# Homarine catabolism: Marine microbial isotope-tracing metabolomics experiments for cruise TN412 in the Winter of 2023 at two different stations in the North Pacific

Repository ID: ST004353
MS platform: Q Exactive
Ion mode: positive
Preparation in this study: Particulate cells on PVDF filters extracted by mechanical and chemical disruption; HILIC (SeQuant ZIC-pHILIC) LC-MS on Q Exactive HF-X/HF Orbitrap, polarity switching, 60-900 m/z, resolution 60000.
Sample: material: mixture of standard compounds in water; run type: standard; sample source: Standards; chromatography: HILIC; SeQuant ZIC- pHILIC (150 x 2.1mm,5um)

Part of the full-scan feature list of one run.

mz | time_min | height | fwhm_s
182.104 | 7.90 | 5.0e4 | 5
342.203 | 7.90 | 5.0e4 | 8
415.050 | 7.90 | 5.0e4 | 14
226.180 | 7.90 | 4.9e4 | 7
157.097 | 7.90 | 4.9e4 | 13
60.056 | 7.90 | 4.8e4 | 6
166.050 | 7.90 | 4.4e4 | 6
365.207 | 7.90 | 4.0e4 | 5
91.051 | 7.90 | 3.8e4 | 5
324.077 | 7.91 | 5.2e4 | 16
257.153 | 7.91 | 4.4e4 | 15
199.169 | 7.91 | 3.3e4 | 7
190.050 | 7.91 | 3.1e4 | 7
329.280 | 7.93 | 6.1e4 | 16
580.040 | 7.94 | 1.2e5 | 19
681.094 | 7.94 | 7.1e4 | 14
619.124 | 7.94 | 5.3e4 | 6
430.020 | 7.94 | 2.6e4 | 9
352.042 | 7.96 | 1.3e5 | 16
563.130 | 7.96 | 1.2e5 | 20
213.094 | 7.96 | 7.3e4 | 27
625.098 | 7.96 | 6.7e4 | 14
191.111 | 7.96 | 6.4e4 | 87
523.137 | 7.97 | 4.0e4 | 6
110.072 | 7.99 | 1.6e5 | 5
74.061 | 7.99 | 1.5e5 | 14
127.073 | 7.99 | 1.5e5 | 25
75.100 | 7.99 | 1.3e5 | 62
64.017 | 7.99 | 1.1e5 | 4
100.040 | 7.99 | 1.1e5 | 16
165.114 | 7.99 | 1.0e5 | 11
166.098 | 7.99 | 9.9e4 | 9
178.123 | 7.99 | 8.5e4 | 25
118.019 | 7.99 | 8.3e4 | 14
88.051 | 7.99 | 7.3e4 | 14
116.071 | 7.99 | 6.9e4 | 7
158.081 | 7.99 | 5.7e4 | 11
156.991 | 7.99 | 5.7e4 | 12
313.996 | 7.99 | 4.9e4 | 9
393.068 | 8.02 | 1.2e5 | 13
105.045 | 8.02 | 5.2e4 | 29
408.037 | 8.03 | 9.9e4 | 15
118.154 | 8.03 | 7.9e4 | 14
371.086 | 8.03 | 6.3e4 | 12
102.055 | 8.03 | 4.6e4 | 15
82.066 | 8.03 | 4.3e4 | 34
117.991 | 8.05 | 7.3e4 | 13
204.123 | 8.06 | 1.7e5 | 16
332.065 | 8.06 | 1.4e5 | 18
227.201 | 8.06 | 5.0e4 | 55
117.754 | 8.08 | 9.3e4 | 7
91.042 | 8.08 | 5.1e4 | 8
118.420 | 8.09 | 9.7e4 | 6
215.088 | 8.09 | 5.0e4 | 18
162.014 | 8.11 | 1.0e5 | 11
118.182 | 8.11 | 6.7e4 | 14
111.056 | 8.13 | 6.5e4 | 5
60.057 | 8.13 | 3.7e4 | 16
231.098 | 8.14 | 1.6e5 | 32
138.049 | 8.16 | 5.5e4 | 8
256.166 | 8.16 | 5.3e4 | 75
174.039 | 8.17 | 1.0e5 | 14
312.068 | 8.17 | 9.5e4 | 13
180.159 | 8.17 | 7.0e4 | 15
329.280 | 8.17 | 4.9e4 | 26
154.057 | 8.17 | 4.1e4 | 12
158.154 | 8.17 | 3.7e4 | 9
82.053 | 8.17 | 3.4e4 | 5
379.147 | 8.19 | 9.3e4 | 15
326.157 | 8.19 | 6.3e4 | 14
343.296 | 8.19 | 4.1e4 | 43
81.045 | 8.20 | 1.1e5 | 169
371.168 | 8.20 | 5.7e4 | 19
134.046 | 8.20 | 3.6e4 | 9
199.181 | 8.20 | 3.4e4 | 16
110.035 | 8.22 | 1.7e5 | 16
331.112 | 8.22 | 1.1e5 | 15
145.047 | 8.23 | 9.0e4 | 11
712.261 | 8.23 | 6.3e4 | 9
573.156 | 8.23 | 5.2e4 | 14
99.092 | 8.23 | 3.5e4 | 7
384.358 | 8.23 | 2.7e4 | 5
66.035 | 8.23 | 2.7e4 | 14
423.183 | 8.25 | 1.5e5 | 36
269.101 | 8.25 | 8.6e4 | 20
193.083 | 8.25 | 3.7e4 | 13
558.186 | 8.28 | 1.2e5 | 12
116.107 | 8.28 | 5.7e4 | 114
480.195 | 8.28 | 5.0e4 | 13
365.207 | 8.28 | 3.9e4 | 35
106.066 | 8.28 | 3.8e4 | 26
207.018 | 8.28 | 3.5e4 | 29
164.136 | 8.28 | 2.8e4 | 7
87.045 | 8.28 | 2.7e4 | 4
103.095 | 8.28 | 2.5e4 | 10
153.041 | 8.29 | 1.6e5 | 16
206.102 | 8.29 | 7.6e4 | 15
362.984 | 8.29 | 2.9e4 | 20
270.109 | 8.31 | 8.9e4 | 16
492.323 | 8.31 | 2.7e4 | 4
97.089 | 8.32 | 5.4e4 | 34
126.054 | 8.32 | 3.9e4 | 15
113.110 | 8.34 | 1.5e5 | 9
438.067 | 8.34 | 5.1e4 | 8
135.102 | 8.34 | 3.4e4 | 14
178.986 | 8.34 | 2.3e4 | 5
105.074 | 8.35 | 1.8e5 | 13
113.046 | 8.35 | 1.4e5 | 26
561.215 | 8.35 | 1.3e5 | 10
119.084 | 8.35 | 3.1e4 | 7
154.044 | 8.35 | 2.7e4 | 5
593.146 | 8.37 | 5.3e4 | 18
383.218 | 8.37 | 5.2e4 | 81
186.944 | 8.37 | 4.5e4 | 12
342.203 | 8.37 | 4.4e4 | 23
183.161 | 8.37 | 2.7e4 | 6
186.124 | 8.37 | 2.4e4 | 14
339.264 | 8.38 | 6.3e4 | 107
273.148 | 8.38 | 4.5e4 | 15
150.027 | 8.38 | 3.3e4 | 12
400.032 | 8.38 | 2.7e4 | 7
148.097 | 8.38 | 2.5e4 | 9
195.088 | 8.40 | 6.9e4 | 105
269.088 | 8.40 | 6.1e4 | 12
129.066 | 8.40 | 3.7e4 | 8
190.050 | 8.40 | 2.6e4 | 11
112.025 | 8.40 | 2.5e4 | 15
112.062 | 8.41 | 9.0e4 | 6
223.096 | 8.41 | 4.1e4 | 18
166.098 | 8.41 | 3.4e4 | 17
211.996 | 8.41 | 3.1e4 | 5
612.061 | 8.41 | 2.6e4 | 5
318.951 | 8.43 | 9.1e4 | 9
530.039 | 8.43 | 8.4e4 | 9
405.162 | 8.43 | 5.0e4 | 14
313.996 | 8.43 | 3.9e4 | 10
464.081 | 8.44 | 1.4e5 | 13
382.058 | 8.44 | 1.4e5 | 13
587.230 | 8.44 | 9.3e4 | 9
124.040 | 8.44 | 3.7e4 | 21
109.102 | 8.44 | 3.6e4 | 33
195.123 | 8.44 | 3.5e4 | 7
149.117 | 8.44 | 3.3e4 | 18
98.985 | 8.44 | 3.2e4 | 8
257.267 | 8.44 | 2.8e4 | 6
355.171 | 8.46 | 1.2e5 | 18
505.206 | 8.46 | 6.6e4 | 8
464.225 | 8.46 | 6.0e4 | 19
105.074 | 8.47 | 1.5e5 | 5
142.123 | 8.47 | 3.2e4 | 11
172.097 | 8.47 | 2.9e4 | 11
675.169 | 8.49 | 4.8e4 | 11
170.027 | 8.49 | 3.3e4 | 8
82.053 | 8.49 | 3.2e4 | 23
134.064 | 8.50 | 8.8e4 | 5
152.047 | 8.50 | 5.7e4 | 19
227.200 | 8.50 | 3.9e4 | 26
360.987 | 8.50 | 3.8e4 | 23
97.077 | 8.52 | 1.7e5 | 5
117.066 | 8.52 | 1.4e5 | 5
85.077 | 8.52 | 1.3e5 | 5
117.103 | 8.52 | 1.2e5 | 5
168.069 | 8.52 | 1.0e5 | 4
112.087 | 8.52 | 9.5e4 | 12
111.056 | 8.52 | 8.5e4 | 37
127.087 | 8.52 | 7.9e4 | 7
87.056 | 8.52 | 6.5e4 | 8
88.051 | 8.52 | 6.2e4 | 37
166.050 | 8.52 | 5.4e4 | 67
115.095 | 8.52 | 4.7e4 | 27
199.169 | 8.52 | 4.6e4 | 30
213.123 | 8.52 | 3.7e4 | 18
129.066 | 8.52 | 3.5e4 | 13
72.045 | 8.52 | 2.7e4 | 10
336.326 | 8.55 | 5.2e4 | 58
228.123 | 8.55 | 4.2e4 | 7
153.139 | 8.55 | 4.1e4 | 47
97.065 | 8.55 | 2.3e4 | 7
251.991 | 8.57 | 1.3e5 | 130
352.172 | 8.57 | 1.0e5 | 21
367.208 | 8.57 | 5.7e4 | 22
198.124 | 8.57 | 4.5e4 | 28
340.348 | 8.57 | 2.9e4 | 16
196.080 | 8.57 | 2.9e4 | 7
631.193 | 8.58 | 3.4e4 | 7
98.985 | 8.58 | 3.1e4 | 9
492.324 | 8.60 | 3.6e4 | 38
278.113 | 8.61 | 1.2e5 | 20
528.192 | 8.61 | 1.2e5 | 15
318.105 | 8.61 | 7.9e4 | 15
178.123 | 8.61 | 5.9e4 | 40
543.161 | 8.61 | 3.4e4 | 7
339.086 | 8.61 | 3.2e4 | 11
428.276 | 8.61 | 2.8e4 | 21
76.040 | 8.61 | 2.6e4 | 11
147.080 | 8.61 | 2.5e4 | 7
105.074 | 8.63 | 1.7e5 | 4
549.171 | 8.63 | 1.0e5 | 13
251.985 | 8.63 | 4.6e4 | 84
230.248 | 8.63 | 4.3e4 | 37
